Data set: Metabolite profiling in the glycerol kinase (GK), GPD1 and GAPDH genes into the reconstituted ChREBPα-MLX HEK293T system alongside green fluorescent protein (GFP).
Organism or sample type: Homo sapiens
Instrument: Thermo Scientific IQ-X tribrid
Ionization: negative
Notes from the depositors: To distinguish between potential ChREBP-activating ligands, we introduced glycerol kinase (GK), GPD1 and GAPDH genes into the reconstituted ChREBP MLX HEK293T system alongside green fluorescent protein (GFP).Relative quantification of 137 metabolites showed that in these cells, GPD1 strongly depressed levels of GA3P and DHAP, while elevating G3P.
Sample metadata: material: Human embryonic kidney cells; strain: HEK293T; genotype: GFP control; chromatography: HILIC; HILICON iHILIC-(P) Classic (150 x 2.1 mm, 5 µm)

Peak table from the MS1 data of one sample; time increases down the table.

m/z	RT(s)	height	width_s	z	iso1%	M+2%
117.075	399	1.9e4	21	-	-	-
366.121	399	1.9e4	7	-	-	-
98.061	399	1.7e4	7	-	-	-
132.066	399	1.5e4	9	-	-	-
216.051	401	1.2e5	12	-	-	-
617.204	401	9.2e4	6	-	-	-
498.163	401	9.1e4	6	1	19	-
445.157	401	6.0e4	7	-	-	-
354.109	401	5.6e4	6	-	-	-
470.168	401	5.2e4	7	-	-	-
143.071	401	4.5e4	14	-	-	-
144.103	401	3.6e4	7	-	-	-
96.977	401	3.1e4	27	-	-	-
156.066	401	3.0e4	17	-	-	-
127.040	401	2.5e4	7	-	-	-
233.067	401	2.3e4	22	-	-	-
497.167	401	2.3e4	6	-	-	-
279.048	401	2.1e4	7	-	-	-
158.118	401	1.6e4	6	-	-	-
175.025	401	1.5e4	9	-	-	-
346.054	401	1.4e4	7	-	-	-
279.089	401	1.4e4	12	-	-	-
202.083	402	4.6e4	8	-	-	-
281.027	402	4.5e4	8	-	-	-
201.040	402	4.2e4	8	-	-	-
189.077	402	3.1e4	22	-	-	-
682.315	402	2.3e4	6	-	-	-
399.131	402	2.0e4	8	-	-	-
279.011	402	1.9e4	6	-	-	-
251.070	402	1.8e4	11	-	-	-
160.949	402	1.6e4	18	-	-	-
389.079	402	1.5e4	7	-	-	-
230.013	404	1.2e5	6	-	-	-
321.049	404	1.2e5	8	1	12	-
253.093	404	7.6e4	9	-	-	-
116.959	404	7.4e4	21	-	-	-
369.098	404	5.1e4	8	1	14	-
409.186	404	4.9e4	8	-	-	-
417.108	404	1.9e4	6	-	-	-
429.142	404	1.6e4	8	-	-	-
